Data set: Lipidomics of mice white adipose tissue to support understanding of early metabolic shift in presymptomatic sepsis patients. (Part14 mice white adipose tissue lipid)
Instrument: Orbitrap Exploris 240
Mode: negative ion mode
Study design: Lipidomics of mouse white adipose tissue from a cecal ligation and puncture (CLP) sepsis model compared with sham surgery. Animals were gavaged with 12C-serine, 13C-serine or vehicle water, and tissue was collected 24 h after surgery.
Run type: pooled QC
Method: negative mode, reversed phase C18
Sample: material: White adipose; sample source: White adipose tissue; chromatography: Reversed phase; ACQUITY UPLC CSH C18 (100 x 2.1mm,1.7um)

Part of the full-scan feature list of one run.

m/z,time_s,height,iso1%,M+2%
808.037,309,3.7e5,60,-
593.122,309,3.1e5,-,-
533.155,309,2.9e5,48,36
696.091,309,2.9e5,49,-
745.116,310,1.3e6,74,65
461.116,310,1.2e6,43,23
914.009,310,9.6e5,71,-
924.051,310,8.9e5,79,106
881.518,310,7.9e5,59,19
579.161,310,7.8e5,50,31
934.081,310,6.0e5,85,71
371.066,310,5.5e5,-,-
799.142,310,4.7e5,64,-
820.064,310,4.5e5,-,-
905.977,310,4.5e5,61,59
798.528,310,3.2e5,61,-
871.143,310,3.1e5,-,-
916.006,311,1.2e6,57,40
949.162,311,4.9e5,61,61
780.518,311,4.1e5,49,-
256.955,311,3.5e5,-,-
872.144,311,3.3e5,-,-
860.130,311,3.1e5,-,-
996.096,311,6.9e5,74,104
977.171,311,3.8e5,88,78
1006.125,311,2.9e5,82,93
716.466,313,1.5e6,51,-
215.868,313,3.0e5,-,-
207.837,313,3.3e5,-,-
205.840,313,3.0e5,-,-
755.114,314,7.6e5,-,-
829.118,314,6.0e5,59,-
774.038,314,5.7e5,-,-
595.101,314,4.1e5,-,-
838.011,315,1.3e6,58,110
848.040,315,7.1e5,48,69
756.116,315,5.9e5,57,31
776.036,315,5.4e5,-,-
829.980,315,4.9e5,-,-
775.040,315,4.6e5,-,-
